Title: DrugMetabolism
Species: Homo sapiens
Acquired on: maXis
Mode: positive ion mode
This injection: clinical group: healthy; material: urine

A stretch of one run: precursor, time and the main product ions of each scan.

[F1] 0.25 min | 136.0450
mz 76.0682 abund 9
mz 78.0263 abund 3
mz 107.9898 abund 2
mz 122.0236 abund 4
mz 136.0446 abund 100

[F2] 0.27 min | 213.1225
mz 76.0702 abund 44
mz 94.0606 abund 15
mz 95.0664 abund 3
mz 124.0850 abund 9
mz 138.0522 abund 100
mz 139.0551 abund 8
mz 153.0198 abund 5
mz 166.0934 abund 9
mz 170.0903 abund 7
mz 194.0936 abund 2
mz 213.1205 abund 20

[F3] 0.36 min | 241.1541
mz 136.0740 abund 1
mz 150.0560 abund 1
mz 154.0626 abund 1
mz 159.0298 abund 2
mz 159.0645 abund 1
mz 165.0633 abund 4
mz 166.0588 abund 2
mz 168.0844 abund 1
mz 168.1019 abund 1
mz 174.0570 abund 1
mz 178.0692 abund 1
mz 179.0818 abund 2
mz 180.0858 abund 2
mz 196.0841 abund 5
mz 197.1042 abund 1
mz 222.1001 abund 3
mz 224.0588 abund 1
mz 241.1545 abund 100

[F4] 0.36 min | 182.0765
mz 119.0453 abund 11
mz 123.0399 abund 22
mz 136.0724 abund 100
mz 137.0742 abund 4
mz 147.0374 abund 7
mz 154.0705 abund 4
mz 165.0528 abund 91
mz 166.0581 abund 5
mz 182.0780 abund 61

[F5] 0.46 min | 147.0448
mz 86.0554 abund 100
mz 87.0454 abund 4
mz 87.0583 abund 12
mz 101.0009 abund 4
mz 104.0637 abund 2
mz 105.0718 abund 4
mz 118.0604 abund 3
mz 119.0115 abund 22
mz 128.0692 abund 7
mz 129.0169 abund 3
mz 130.0065 abund 2
mz 130.0793 abund 2
mz 147.0454 abund 31

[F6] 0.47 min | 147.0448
mz 85.9841 abund 3
mz 86.0543 abund 100
mz 87.0368 abund 10
mz 87.0686 abund 11
mz 96.9961 abund 4
mz 101.0001 abund 10
mz 118.9219 abund 3
mz 119.0101 abund 11
mz 128.0610 abund 4
mz 128.0863 abund 5
mz 128.9443 abund 3
mz 129.0713 abund 7
mz 137.0260 abund 5
mz 147.0446 abund 25

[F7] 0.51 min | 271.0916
mz 100.0697 abund 4
mz 101.0731 abund 3
mz 115.0365 abund 7
mz 121.0858 abund 4
mz 122.0198 abund 7
mz 123.0266 abund 4
mz 123.1110 abund 4
mz 133.0466 abund 11
mz 139.0478 abund 100
mz 140.0314 abund 7
mz 140.0507 abund 7
mz 150.0190 abund 5
mz 182.9888 abund 3
mz 187.0927 abund 5
mz 213.9805 abund 3
mz 236.0276 abund 5
mz 245.0084 abund 4
mz 271.0940 abund 21

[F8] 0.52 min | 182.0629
mz 98.0323 abund 14
mz 112.9499 abund 22
mz 121.0265 abund 11
mz 141.9570 abund 23
mz 148.9687 abund 13
mz 155.0546 abund 40
mz 158.9964 abund 11
mz 164.0679 abund 7
mz 166.0486 abund 9
mz 182.0661 abund 100

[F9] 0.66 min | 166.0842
mz 120.0770 abund 100
mz 121.0808 abund 5
mz 131.0454 abund 5
mz 149.0563 abund 6
mz 166.0848 abund 51

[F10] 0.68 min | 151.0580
mz 92.9449 abund 4
mz 107.0337 abund 5
mz 110.0307 abund 5
mz 133.0022 abund 4
mz 136.0365 abund 6
mz 146.0226 abund 6
mz 151.0589 abund 100

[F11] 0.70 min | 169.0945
mz 98.0568 abund 12
mz 134.0848 abund 4
mz 141.1002 abund 5
mz 144.9591 abund 5
mz 144.9981 abund 6
mz 148.9872 abund 10
mz 151.0703 abund 7
mz 169.0944 abund 100

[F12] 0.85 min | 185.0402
mz 144.9946 abund 6
mz 146.9584 abund 7
mz 163.9347 abund 8
mz 170.0948 abund 11
mz 172.0448 abund 10
mz 181.0072 abund 5
mz 183.0781 abund 9
mz 185.0409 abund 100

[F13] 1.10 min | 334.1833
mz 149.0564 abund 100
mz 150.0625 abund 7
mz 157.0824 abund 5
mz 217.0490 abund 5
mz 230.9366 abund 5
mz 231.0547 abund 9
mz 235.0808 abund 6
mz 250.0480 abund 7
mz 270.9191 abund 6
mz 274.9626 abund 6
mz 301.9702 abund 7
mz 332.0723 abund 6

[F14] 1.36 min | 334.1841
mz 105.0304 abund 11
mz 149.0552 abund 100
mz 150.0584 abund 18
mz 169.9020 abund 8
mz 181.0446 abund 10
mz 200.8924 abund 8
mz 233.0383 abund 10
mz 316.8955 abund 8
mz 332.2068 abund 11
mz 334.1852 abund 71

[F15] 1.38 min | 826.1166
mz 146.0568 abund 5
mz 188.0715 abund 23
mz 189.0724 abund 5
mz 204.0778 abund 5
mz 205.0441 abund 5
mz 205.0968 abund 33
mz 206.0939 abund 6
mz 318.8423 abund 5
mz 352.9409 abund 6
mz 460.9817 abund 6
mz 475.9965 abund 5
mz 488.1151 abund 8
mz 535.0406 abund 5
mz 606.8441 abund 6
mz 622.0300 abund 100
mz 622.8780 abund 6
mz 623.0294 abund 22
mz 741.6326 abund 6

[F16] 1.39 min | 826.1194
mz 188.0680 abund 17
mz 205.0956 abund 28
mz 206.1022 abund 5
mz 227.0786 abund 8
mz 243.0492 abund 7
mz 289.0548 abund 6
mz 371.9023 abund 6
mz 426.8198 abund 7
mz 478.0048 abund 5
mz 511.9717 abund 6
mz 520.8967 abund 5
mz 606.8821 abund 6
mz 622.0275 abund 100
mz 623.0338 abund 31
mz 624.4543 abund 5
mz 643.9994 abund 5
mz 705.9690 abund 5
mz 767.0035 abund 7

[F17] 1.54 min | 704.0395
mz 337.1104 abund 6
mz 449.9310 abund 5
mz 470.8457 abund 5
mz 478.8199 abund 5
mz 501.1266 abund 5
mz 504.8929 abund 6
mz 524.9837 abund 5
mz 554.7798 abund 5
mz 569.8464 abund 7
mz 580.9498 abund 5
mz 639.8166 abund 4
mz 641.0226 abund 6
mz 643.8964 abund 5
mz 644.0113 abund 100
mz 644.4010 abund 5
mz 645.0114 abund 19
mz 684.9775 abund 8
mz 687.7467 abund 4

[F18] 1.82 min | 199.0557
mz 137.0532 abund 6
mz 156.9611 abund 7
mz 157.9990 abund 5
mz 159.9582 abund 7
mz 162.9682 abund 5
mz 165.9781 abund 7
mz 174.9697 abund 6
mz 176.0110 abund 6
mz 176.9629 abund 5
mz 176.9894 abund 6
mz 187.0262 abund 6
mz 192.9811 abund 5
mz 196.0221 abund 11
mz 199.0567 abund 100

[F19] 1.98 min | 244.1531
mz 84.0720 abund 7
mz 85.0237 abund 24
mz 101.0537 abund 7
mz 130.0811 abund 9
mz 142.9586 abund 9
mz 179.1536 abund 14
mz 181.0468 abund 8
mz 185.0796 abund 49
mz 186.0853 abund 13
mz 192.0811 abund 14
mz 214.9260 abund 5
mz 244.1502 abund 100

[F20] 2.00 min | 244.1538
mz 83.0542 abund 3
mz 85.0240 abund 13
mz 86.0103 abund 3
mz 117.0446 abund 2
mz 144.0965 abund 2
mz 145.1085 abund 2
mz 147.1101 abund 2
mz 163.0620 abund 2
mz 185.0454 abund 1
mz 185.0806 abund 35
mz 185.9656 abund 1
mz 186.0930 abund 2
mz 229.9753 abund 3
mz 244.1562 abund 100

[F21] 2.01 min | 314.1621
mz 105.0339 abund 7
mz 149.0567 abund 100
mz 150.0596 abund 17
mz 153.0432 abund 8
mz 180.0609 abund 5
mz 181.1091 abund 6
mz 197.0167 abund 6
mz 213.0105 abund 5
mz 235.9895 abund 9
mz 237.0086 abund 5
mz 241.0702 abund 5
mz 252.0311 abund 12
mz 255.0837 abund 10
mz 272.1447 abund 5
mz 297.0080 abund 8
mz 302.0616 abund 5
mz 314.1601 abund 61

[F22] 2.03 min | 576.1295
mz 174.0210 abund 7
mz 180.0690 abund 6
mz 192.0323 abund 6
mz 210.0387 abund 7
mz 218.0125 abund 10
mz 219.0180 abund 5
mz 236.0241 abund 20
mz 254.0338 abund 25
mz 327.1055 abund 7
mz 345.1126 abund 8
mz 394.0900 abund 5
mz 395.0817 abund 4
mz 397.0711 abund 47
mz 398.0749 abund 4
mz 415.0803 abund 100
mz 416.0879 abund 22
mz 417.0947 abund 5
mz 433.0943 abund 5

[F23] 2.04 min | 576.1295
mz 174.0202 abund 5
mz 180.0625 abund 6
mz 192.0337 abund 9
mz 210.0427 abund 4
mz 218.0109 abund 4
mz 236.0264 abund 20
mz 254.0380 abund 8
mz 289.0799 abund 4
mz 327.1035 abund 6
mz 345.1160 abund 5
mz 371.0863 abund 5
mz 397.0225 abund 3
mz 397.0724 abund 31
mz 398.0811 abund 14
mz 415.0831 abund 100
mz 416.0837 abund 27
mz 417.0899 abund 7
mz 433.0847 abund 3

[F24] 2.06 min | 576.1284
mz 192.0309 abund 9
mz 210.0409 abund 8
mz 224.0258 abund 11
mz 236.0214 abund 17
mz 237.1254 abund 5
mz 254.0345 abund 16
mz 277.0450 abund 8
mz 322.0646 abund 6
mz 327.1148 abund 6
mz 345.1158 abund 12
mz 397.0704 abund 48
mz 398.0710 abund 10
mz 399.1125 abund 7
mz 415.0801 abund 100
mz 416.0859 abund 26
mz 417.0923 abund 12
mz 426.0577 abund 6
mz 576.1289 abund 9

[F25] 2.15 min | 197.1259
mz 84.0757 abund 8
mz 98.9800 abund 9
mz 118.9188 abund 6
mz 136.0713 abund 6
mz 136.9155 abund 8
mz 141.1338 abund 7
mz 151.0734 abund 7
mz 153.0357 abund 5
mz 153.1394 abund 7
mz 154.9410 abund 5
mz 158.0041 abund 6
mz 169.1368 abund 17
mz 174.9820 abund 5
mz 176.0129 abund 10
mz 184.9765 abund 8
mz 192.9886 abund 6
mz 197.1260 abund 100

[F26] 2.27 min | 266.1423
mz 84.0388 abund 4
mz 85.0257 abund 16
mz 86.0179 abund 5
mz 101.0649 abund 5
mz 129.0614 abund 9
mz 130.0468 abund 16
mz 144.9862 abund 16
mz 151.0455 abund 6
mz 169.0571 abund 11
mz 205.0224 abund 10
mz 205.0873 abund 5
mz 205.9819 abund 7
mz 207.0667 abund 21
mz 243.1017 abund 5
mz 247.1027 abund 8
mz 248.0873 abund 9
mz 250.0973 abund 6
mz 266.1389 abund 100

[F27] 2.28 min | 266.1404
mz 85.0243 abund 13
mz 106.0341 abund 4
mz 107.0463 abund 3
mz 129.0570 abund 4
mz 129.0778 abund 3
mz 130.0459 abund 8
mz 130.0634 abund 4
mz 131.0516 abund 3
mz 136.0774 abund 5
mz 144.9872 abund 4
mz 152.0276 abund 3
mz 164.1074 abund 3
mz 181.0181 abund 3
mz 183.0290 abund 3
mz 207.0667 abund 21
mz 229.0678 abund 3
mz 248.0881 abund 8
mz 266.1368 abund 100

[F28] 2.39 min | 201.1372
mz 85.0531 abund 5
mz 102.9490 abund 10
mz 107.0843 abund 5
mz 135.9393 abund 11
mz 136.0675 abund 4
mz 149.0981 abund 5
mz 156.8836 abund 4
mz 158.0342 abund 4
mz 158.9584 abund 9
mz 176.9724 abund 7
mz 178.9790 abund 5
mz 181.9832 abund 5
mz 201.1383 abund 100

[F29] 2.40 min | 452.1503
mz 149.0852 abund 4
mz 152.0873 abund 19
mz 165.0935 abund 3
mz 183.0646 abund 2
mz 257.1482 abund 4
mz 270.1178 abund 3
mz 271.1649 abund 3
mz 285.1424 abund 29
mz 286.1463 abund 10
mz 299.1651 abund 3
mz 300.1688 abund 63
mz 301.1693 abund 7
mz 302.1653 abund 3
mz 331.1294 abund 19
mz 332.1319 abund 5
mz 333.1346 abund 2
mz 367.0129 abund 2
mz 452.1498 abund 100

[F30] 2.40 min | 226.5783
mz 76.0176 abund 11
mz 89.0408 abund 10
mz 104.9998 abund 19
mz 120.0798 abund 11
mz 122.0257 abund 23
mz 149.0726 abund 14
mz 150.0887 abund 17
mz 152.0859 abund 14
mz 152.9883 abund 27
mz 153.9938 abund 10
mz 166.0676 abund 100
mz 167.0641 abund 13
mz 181.0368 abund 24
mz 181.9474 abund 10
mz 182.0391 abund 16
mz 183.0478 abund 10
mz 204.9635 abund 8
mz 209.0737 abund 10

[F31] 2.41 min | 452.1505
mz 121.0843 abund 3
mz 125.0806 abund 3
mz 149.0811 abund 3
mz 152.0898 abund 7
mz 165.0857 abund 4
mz 182.0635 abund 3
mz 269.1620 abund 2
mz 281.1478 abund 3
mz 285.1465 abund 19
mz 299.1585 abund 4
mz 300.1651 abund 34
mz 300.2036 abund 5
mz 301.1698 abund 18
mz 331.1285 abund 22
mz 337.1070 abund 3
mz 391.0195 abund 3
mz 409.0353 abund 5
mz 452.1496 abund 100

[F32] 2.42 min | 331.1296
mz 130.0590 abund 20
mz 149.0564 abund 100
mz 150.0606 abund 7
mz 151.0792 abund 9
mz 154.0535 abund 8
mz 174.9713 abund 7
mz 190.0505 abund 7
mz 203.0656 abund 7
mz 209.1236 abund 9
mz 209.1592 abund 8
mz 216.0453 abund 7
mz 230.1802 abund 9
mz 252.0677 abund 7
mz 254.0364 abund 6
mz 271.0781 abund 9
mz 273.1147 abund 8
mz 273.2141 abund 7
mz 289.0775 abund 7

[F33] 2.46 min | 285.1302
mz 121.0073 abund 7
mz 130.0370 abund 5
mz 143.9992 abund 6
mz 155.1027 abund 9
mz 163.0090 abund 8
mz 223.0915 abund 15
mz 231.0855 abund 5
mz 239.1566 abund 7
mz 245.9796 abund 5
mz 283.1675 abund 9
mz 285.1309 abund 100

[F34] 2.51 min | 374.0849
mz 133.0830 abund 4
mz 149.0582 abund 12
mz 153.0613 abund 4
mz 154.1222 abund 4
mz 165.0867 abund 5
mz 196.7911 abund 4
mz 198.0495 abund 100
mz 199.0197 abund 7
mz 199.0564 abund 9
mz 209.0748 abund 7
mz 239.0635 abund 5
mz 283.0910 abund 5
mz 297.1118 abund 5
mz 312.1352 abund 5
mz 316.9589 abund 4
mz 341.7471 abund 5
mz 372.1115 abund 7
mz 374.0864 abund 41

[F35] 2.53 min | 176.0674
mz 114.0686 abund 10
mz 118.9689 abund 9
mz 130.0382 abund 7
mz 130.0619 abund 100
mz 131.0619 abund 6
mz 141.8562 abund 6
mz 148.0743 abund 5
mz 153.0288 abund 10
mz 154.9429 abund 6
mz 155.0239 abund 7
mz 157.0829 abund 9
mz 167.0496 abund 16
mz 172.9577 abund 6
mz 176.0691 abund 39

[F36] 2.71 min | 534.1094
mz 107.0448 abund 4
mz 161.1161 abund 4
mz 273.0555 abund 5
mz 273.2198 abund 4
mz 276.0829 abund 7
mz 277.1012 abund 4
mz 288.0602 abund 5
mz 289.0518 abund 5
mz 298.2195 abund 4
mz 299.0183 abund 6
mz 312.0450 abund 5
mz 313.0556 abund 5
mz 340.0635 abund 46
mz 341.0555 abund 7
mz 342.0550 abund 18
mz 358.0782 abund 49
mz 416.0865 abund 5
mz 534.1078 abund 100

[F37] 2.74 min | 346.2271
mz 136.0714 abund 17
mz 150.0887 abund 5
mz 151.0966 abund 43
mz 152.0881 abund 11
mz 168.1013 abund 21
mz 180.0453 abund 6
mz 181.0548 abund 2
mz 182.0434 abund 6
mz 198.0565 abund 100
mz 331.1307 abund 3
mz 344.2426 abund 8
mz 346.2244 abund 4

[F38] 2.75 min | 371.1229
mz 137.0897 abund 5
mz 149.0628 abund 6
mz 188.9753 abund 6
mz 190.0823 abund 100
mz 204.0273 abund 26
mz 208.0870 abund 5
mz 220.0358 abund 24
mz 221.0283 abund 60
mz 221.0573 abund 11
mz 226.1562 abund 6
mz 238.0347 abund 6
mz 239.0406 abund 10
mz 285.0584 abund 7
mz 317.1338 abund 5
mz 341.1331 abund 8
mz 369.1519 abund 16
mz 369.2350 abund 5
mz 371.1226 abund 75

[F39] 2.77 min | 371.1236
mz 80.0517 abund 6
mz 95.0080 abund 5
mz 105.0635 abund 5
mz 153.1227 abund 6
mz 179.1743 abund 8
mz 190.0821 abund 48
mz 193.1196 abund 40
mz 199.0158 abund 14
mz 204.0308 abund 9
mz 217.0346 abund 15
mz 221.0056 abund 6
mz 221.0321 abund 9
mz 222.0272 abund 7
mz 283.0822 abund 9
mz 297.9883 abund 5
mz 351.1378 abund 11
mz 369.1504 abund 100
mz 371.1261 abund 63

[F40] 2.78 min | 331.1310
mz 105.0266 abund 1
mz 149.0584 abund 11
mz 150.0596 abund 2
mz 150.0869 abund 3
mz 151.0942 abund 1
mz 186.1193 abund 1
mz 195.1154 abund 1
mz 258.1318 abund 1
mz 272.1483 abund 2
mz 273.1445 abund 1
mz 280.0492 abund 1
mz 282.1241 abund 1
mz 283.1212 abund 2
mz 297.1402 abund 2
mz 298.1521 abund 4
mz 302.1014 abund 1
mz 316.1029 abund 4
mz 331.1305 abund 100

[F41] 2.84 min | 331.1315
mz 85.0232 abund 8
mz 123.1143 abund 5
mz 149.0572 abund 14
mz 150.0891 abund 4
mz 157.0503 abund 4
mz 163.1105 abund 2
mz 180.0448 abund 2
mz 231.1419 abund 2
mz 253.1430 abund 9
mz 254.1458 abund 2
mz 272.1492 abund 2
mz 273.1257 abund 2
mz 297.1423 abund 2
mz 298.1467 abund 5
mz 311.1584 abund 2
mz 316.1060 abund 4
mz 329.2149 abund 2
mz 331.1303 abund 100

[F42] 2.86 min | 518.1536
mz 203.0358 abund 11
mz 296.0528 abund 4
mz 297.0584 abund 5
mz 324.0710 abund 100
mz 325.0707 abund 19
mz 326.0683 abund 32
mz 327.0732 abund 5
mz 342.0790 abund 39
mz 343.0848 abund 7
mz 344.0766 abund 10
mz 345.0793 abund 2

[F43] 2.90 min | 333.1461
mz 120.0770 abund 4
mz 136.0746 abund 1
mz 149.0565 abund 4
mz 150.0891 abund 11
mz 151.0947 abund 5
mz 152.0864 abund 12
mz 153.0952 abund 1
mz 168.1008 abund 2
mz 182.0621 abund 39
mz 183.0659 abund 5
mz 184.0572 abund 2
mz 283.1242 abund 1
mz 299.1604 abund 1
mz 300.1653 abund 10
mz 301.1725 abund 1
mz 331.1268 abund 4
mz 331.2289 abund 4
mz 333.1457 abund 100

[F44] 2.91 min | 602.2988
mz 126.0499 abund 9
mz 138.0464 abund 10
mz 139.0550 abund 9
mz 144.0624 abund 17
mz 168.0628 abund 19
mz 186.0756 abund 30
mz 204.0833 abund 100
mz 205.0836 abund 14
mz 222.0928 abund 20
mz 243.0831 abund 8
mz 283.2396 abund 15
mz 331.2352 abund 10
mz 332.2242 abund 7
mz 347.1378 abund 8
mz 448.0660 abund 8
mz 490.5958 abund 9
mz 546.0231 abund 7
mz 584.3057 abund 8

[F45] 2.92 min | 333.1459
mz 120.0777 abund 2
mz 121.0837 abund 1
mz 136.0716 abund 1
mz 149.0594 abund 3
mz 150.0896 abund 9
mz 151.0975 abund 5
mz 152.0866 abund 18
mz 153.0896 abund 2
mz 166.0289 abund 2
mz 168.1030 abund 5
mz 182.0626 abund 32
mz 183.0647 abund 2
mz 299.1574 abund 2
mz 300.1656 abund 11
mz 301.1699 abund 2
mz 331.1301 abund 3
mz 331.2205 abund 1
mz 333.1469 abund 100

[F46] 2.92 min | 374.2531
mz 85.0243 abund 11
mz 135.1136 abund 9
mz 147.9531 abund 9
mz 149.0595 abund 14
mz 153.1219 abund 12
mz 172.1286 abund 10
mz 185.0155 abund 9
mz 186.9776 abund 8
mz 199.0029 abund 11
mz 247.9322 abund 8
mz 250.9304 abund 8
mz 255.1078 abund 9
mz 275.0704 abund 9
mz 283.1301 abund 9
mz 297.1624 abund 19
mz 298.9205 abund 8
mz 320.3092 abund 12
mz 374.2534 abund 100

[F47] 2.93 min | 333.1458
mz 120.0771 abund 2
mz 136.0743 abund 2
mz 149.0576 abund 5
mz 150.0630 abund 2
mz 150.0885 abund 11
mz 151.0957 abund 2
mz 152.0871 abund 10
mz 168.1026 abund 1
mz 182.0615 abund 20
mz 183.0644 abund 3
mz 184.0576 abund 3
mz 208.9928 abund 2
mz 291.0206 abund 2
mz 300.1185 abund 2
mz 300.1655 abund 7
mz 331.1277 abund 19
mz 331.2130 abund 3
mz 333.1458 abund 100

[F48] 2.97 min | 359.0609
mz 76.0331 abund 4
mz 81.0632 abund 3
mz 123.0197 abund 4
mz 159.0724 abund 5
mz 163.0725 abund 5
mz 190.0706 abund 2
mz 200.1255 abund 3
mz 203.0954 abund 3
mz 256.0820 abund 2
mz 273.0327 abund 2
mz 273.0570 abund 14
mz 297.0603 abund 12
mz 298.0709 abund 5
mz 299.0759 abund 3
mz 315.0654 abund 5
mz 316.6833 abund 3
mz 331.0681 abund 2
mz 359.0583 abund 100

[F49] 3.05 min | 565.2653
mz 156.0815 abund 6
mz 196.9860 abund 5
mz 199.0188 abund 29
mz 241.1954 abund 5
mz 268.9974 abund 6
mz 295.2025 abund 5
mz 368.6859 abund 6
mz 373.2755 abund 5
mz 374.8331 abund 6
mz 387.2141 abund 37
mz 388.2172 abund 9
mz 389.2289 abund 28
mz 397.0741 abund 7
mz 448.9510 abund 5
mz 506.0395 abund 5
mz 561.8849 abund 7
mz 563.2455 abund 97
mz 565.2626 abund 100

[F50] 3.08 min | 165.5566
mz 100.0606 abund 80
mz 123.0323 abund 67
mz 124.0807 abund 80
mz 125.9839 abund 70
mz 126.0606 abund 63
mz 148.0686 abund 100
mz 148.9597 abund 60

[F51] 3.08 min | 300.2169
mz 85.0230 abund 8
mz 86.0934 abund 3
mz 99.0787 abund 3
mz 111.1145 abund 5
mz 134.0908 abund 4
mz 139.1124 abund 3
mz 151.0677 abund 3
mz 202.0249 abund 3
mz 230.1048 abund 3
mz 234.0556 abund 4
mz 241.1473 abund 11
mz 241.1759 abund 3
mz 242.1503 abund 5
mz 255.2181 abund 3
mz 263.1076 abund 3
mz 271.2093 abund 3
mz 298.1790 abund 3
mz 300.2200 abund 100

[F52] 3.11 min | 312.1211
mz 85.0239 abund 18
mz 122.1009 abund 2
mz 130.0522 abund 3
mz 149.0562 abund 7
mz 150.0915 abund 4
mz 157.0480 abund 5
mz 167.1039 abund 3
mz 194.9848 abund 3
mz 203.0565 abund 4
mz 229.0568 abund 3
mz 230.0691 abund 3
mz 236.1188 abund 3
mz 251.1253 abund 13
mz 252.1312 abund 12
mz 271.0856 abund 7
mz 310.1518 abund 5
mz 310.2004 abund 100
mz 312.1198 abund 66

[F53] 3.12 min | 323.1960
mz 75.0950 abund 5
mz 171.0797 abund 6
mz 202.9503 abund 8
mz 213.1492 abund 7
mz 227.1424 abund 10
mz 229.1253 abund 4
mz 233.0769 abund 5
mz 265.1125 abund 4
mz 265.9757 abund 4
mz 270.1135 abund 8
mz 279.2665 abund 5
mz 287.2252 abund 6
mz 291.1149 abund 6
mz 306.2404 abund 5
mz 321.1499 abund 9
mz 323.1956 abund 100

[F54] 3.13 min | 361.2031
mz 81.0260 abund 8
mz 98.9799 abund 8
mz 118.0721 abund 8
mz 135.0760 abund 8
mz 163.0708 abund 16
mz 167.1413 abund 12
mz 169.1183 abund 16
mz 179.0828 abund 13
mz 186.1436 abund 8
mz 191.1021 abund 7
mz 198.9954 abund 10
mz 271.0956 abund 11
mz 301.1848 abund 9
mz 318.1418 abund 10
mz 321.0746 abund 9
mz 331.1260 abund 9
mz 359.2666 abund 16
mz 361.2028 abund 100

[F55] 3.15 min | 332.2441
mz 78.0412 abund 7
mz 105.0287 abund 9
mz 126.0193 abund 9
mz 130.0472 abund 7
mz 145.0557 abund 7
mz 149.0574 abund 61
mz 150.0603 abund 7
mz 158.1025 abund 9
mz 172.1388 abund 7
mz 176.9841 abund 10
mz 208.1324 abund 7
mz 239.1092 abund 8
mz 254.1127 abund 7
mz 273.1042 abund 12
mz 289.0642 abund 7
mz 295.1428 abund 8
mz 307.2182 abund 8
mz 330.1099 abund 100

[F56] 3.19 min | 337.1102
mz 83.0426 abund 51
mz 85.0243 abund 100
mz 95.0792 abund 64
mz 99.1120 abund 49
mz 127.1105 abund 53
mz 133.0586 abund 69
mz 137.0545 abund 62
mz 140.0644 abund 49
mz 157.0433 abund 47
mz 193.0444 abund 73
mz 213.0710 abund 47
mz 241.0429 abund 51
mz 260.9365 abund 49
mz 277.0909 abund 47
mz 277.1426 abund 69
mz 277.9684 abund 51
mz 306.9319 abund 53
mz 335.1806 abund 73

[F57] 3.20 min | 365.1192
mz 94.0284 abund 38
mz 154.1202 abund 54
mz 157.0448 abund 40
mz 181.0111 abund 100
mz 199.0208 abund 69
mz 269.1130 abund 37
mz 284.1758 abund 67
mz 304.9068 abund 38
mz 306.9075 abund 50
mz 318.1788 abund 67
mz 321.0715 abund 46
mz 346.8681 abund 46
mz 347.1879 abund 44
mz 347.2235 abund 38
mz 350.9496 abund 44
mz 363.1052 abund 85
mz 363.1394 abund 37
mz 363.2881 abund 38

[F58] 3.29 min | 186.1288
mz 75.0240 abund 15
mz 84.9509 abund 8
mz 93.0466 abund 9
mz 116.9702 abund 6
mz 127.0889 abund 21
mz 142.0872 abund 6
mz 143.9530 abund 5
mz 145.1030 abund 24
mz 146.1018 abund 5
mz 163.1133 abund 100
mz 181.1165 abund 8
mz 183.0364 abund 5
mz 186.1305 abund 25

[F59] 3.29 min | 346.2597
mz 85.0223 abund 15
mz 93.0696 abund 9
mz 114.9091 abund 8
mz 143.0241 abund 8
mz 145.0462 abund 8
mz 163.1153 abund 7
mz 176.1276 abund 6
mz 187.1514 abund 8
mz 204.9829 abund 8
mz 214.9858 abund 13
mz 224.1727 abund 6
mz 224.9313 abund 8
mz 244.9142 abund 7
mz 269.1763 abund 8
mz 285.1255 abund 13
mz 287.0065 abund 8
mz 344.1842 abund 7
mz 346.2554 abund 100

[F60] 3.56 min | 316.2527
mz 85.0231 abund 15
mz 121.0677 abund 9
mz 130.0916 abund 9
mz 149.0349 abund 13
mz 149.0568 abund 63
mz 149.0803 abund 9
mz 150.0577 abund 8
mz 212.9992 abund 11
mz 214.9956 abund 13
mz 234.9558 abund 17
mz 250.9339 abund 10
mz 257.1727 abund 23
mz 257.2178 abund 8
mz 264.0819 abund 9
mz 274.9889 abund 8
mz 281.1407 abund 8
mz 292.9074 abund 8
mz 316.2507 abund 100

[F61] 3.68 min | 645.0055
mz 310.9828 abund 75
mz 348.0016 abund 78
mz 349.1396 abund 59
mz 413.7676 abund 53
mz 436.8451 abund 50
mz 442.9219 abund 62
mz 455.0260 abund 59
mz 473.0560 abund 56
mz 525.1755 abund 72
mz 541.0452 abund 50
mz 543.8707 abund 81
mz 556.6203 abund 53
mz 564.4553 abund 100
mz 567.1543 abund 66
mz 581.9485 abund 75
mz 610.5422 abund 66
mz 642.8547 abund 59

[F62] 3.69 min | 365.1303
mz 133.9678 abund 49
mz 173.0977 abund 89
mz 185.0440 abund 63
mz 245.0858 abund 66
mz 248.9722 abund 94
mz 259.2581 abund 77
mz 280.8935 abund 100
mz 284.1447 abund 91
mz 287.9135 abund 63
mz 294.8761 abund 94
mz 295.1648 abund 54
mz 302.9541 abund 71
mz 327.2356 abund 91
mz 348.8868 abund 54

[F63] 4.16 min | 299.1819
mz 87.0383 abund 7
mz 121.1015 abund 9
mz 180.9870 abund 6
mz 195.9671 abund 7
mz 226.9524 abund 9
mz 253.1698 abund 6
mz 258.2777 abund 5
mz 260.9316 abund 5
mz 274.9456 abund 12
mz 282.1957 abund 4
mz 299.1813 abund 100

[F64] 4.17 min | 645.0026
mz 83.0187 abund 97
mz 164.9909 abund 87
mz 196.9293 abund 73
mz 198.9098 abund 70
mz 259.9666 abund 100
mz 348.8055 abund 67
mz 360.8917 abund 63
mz 361.0901 abund 67
mz 391.0985 abund 87
mz 437.1920 abund 60
mz 451.0085 abund 63
mz 472.0027 abund 77
mz 553.4785 abund 83
mz 580.4135 abund 73
mz 586.7089 abund 80
mz 587.0399 abund 77
mz 587.0829 abund 60
mz 600.9761 abund 63

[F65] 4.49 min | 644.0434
mz 253.1441 abund 100
mz 254.8364 abund 46
mz 287.1568 abund 34
mz 333.2473 abund 36
mz 352.9749 abund 55
mz 386.7488 abund 46
mz 417.0443 abund 41
mz 435.0211 abund 39
mz 459.1486 abund 38
mz 494.9937 abund 45
mz 514.2176 abund 57
mz 531.7852 abund 43
mz 558.9577 abund 41
mz 562.8229 abund 55
mz 565.8885 abund 41
mz 586.2158 abund 38
mz 587.8859 abund 38
mz 602.9357 abund 43

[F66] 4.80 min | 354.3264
mz 77.0018 abund 8
mz 123.1150 abund 5
mz 129.0670 abund 10
mz 131.0876 abund 6
mz 132.0875 abund 11
mz 147.0716 abund 7
mz 147.0875 abund 7
mz 152.0013 abund 7
mz 164.9018 abund 7
mz 168.8993 abund 9
mz 180.1053 abund 8
mz 281.1217 abund 9
mz 313.3015 abund 14
mz 321.7004 abund 10
mz 331.3043 abund 100
mz 332.3126 abund 17
mz 333.3251 abund 6
mz 352.1791 abund 6

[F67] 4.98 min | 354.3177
mz 103.0709 abund 9
mz 111.0574 abund 17
mz 117.0752 abund 8
mz 131.0832 abund 21
mz 147.0811 abund 7
mz 164.9190 abund 7
mz 216.9252 abund 7
mz 274.8535 abund 7
mz 278.9387 abund 7
mz 282.9367 abund 7
mz 295.2835 abund 16
mz 295.8849 abund 11
mz 313.2881 abund 13
mz 314.2934 abund 13
mz 331.3059 abund 100
mz 332.3056 abund 11
mz 349.3186 abund 12
mz 354.3160 abund 33

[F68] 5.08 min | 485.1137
mz 128.9497 abund 5
mz 237.0171 abund 4
mz 250.8514 abund 6
mz 267.1172 abund 3
mz 269.0397 abund 3
mz 354.9957 abund 3
mz 373.0950 abund 3
mz 385.2410 abund 6
mz 434.8680 abund 5
mz 444.2177 abund 3
mz 465.2386 abund 3
mz 483.1725 abund 8
mz 485.1158 abund 100

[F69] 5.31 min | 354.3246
mz 75.0205 abund 7
mz 76.9991 abund 20
mz 93.0285 abund 6
mz 95.0121 abund 7
mz 97.0966 abund 7
mz 103.0520 abund 7
mz 107.0811 abund 7
mz 113.0199 abund 7
mz 117.0690 abund 11
mz 125.1117 abund 7
mz 199.9603 abund 6
mz 295.2827 abund 12
mz 313.2902 abund 24
mz 316.1638 abund 7
mz 331.3039 abund 100
mz 332.3131 abund 30
mz 333.3124 abund 7
mz 352.2226 abund 9

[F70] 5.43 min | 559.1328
mz 223.0611 abund 6
mz 225.0621 abund 6
mz 242.8629 abund 2
mz 267.0081 abund 2
mz 267.9991 abund 2
mz 283.0611 abund 2
mz 295.1146 abund 2
mz 299.0895 abund 4
mz 317.0835 abund 2
mz 355.0619 abund 2
mz 357.0646 abund 8
mz 358.0668 abund 4
mz 359.0635 abund 2
mz 372.1062 abund 5
mz 373.1008 abund 9
mz 374.1015 abund 4
mz 501.1956 abund 2
mz 559.1320 abund 100

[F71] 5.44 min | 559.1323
mz 209.1158 abund 2
mz 223.0635 abund 3
mz 224.0676 abund 2
mz 225.0581 abund 7
mz 282.0524 abund 1
mz 283.0459 abund 2
mz 283.1490 abund 2
mz 299.0682 abund 1
mz 301.0616 abund 2
mz 356.0754 abund 2
mz 357.0684 abund 8
mz 358.0683 abund 2
mz 371.0981 abund 4
mz 372.1091 abund 2
mz 373.0999 abund 9
mz 374.1014 abund 4
mz 374.1442 abund 1
mz 559.1327 abund 100

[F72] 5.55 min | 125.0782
mz 102.9539 abund 5
mz 116.9694 abund 5
mz 125.0817 abund 100

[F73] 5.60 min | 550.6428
mz 208.9136 abund 40
mz 220.9395 abund 36
mz 263.1257 abund 43
mz 298.3504 abund 34
mz 305.1355 abund 83
mz 325.9046 abund 31
mz 339.1899 abund 50
mz 356.7557 abund 45
mz 363.2842 abund 33
mz 376.2641 abund 31
mz 377.1841 abund 31
mz 391.1846 abund 29
mz 420.8913 abund 50
mz 456.2714 abund 36
mz 511.2973 abund 34
mz 525.4048 abund 33
mz 532.9371 abund 34
mz 548.0470 abund 100

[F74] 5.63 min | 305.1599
mz 204.8829 abund 8
mz 218.0894 abund 8
mz 232.1686 abund 6
mz 256.8999 abund 5
mz 261.1632 abund 8
mz 280.9018 abund 32
mz 305.1561 abund 100
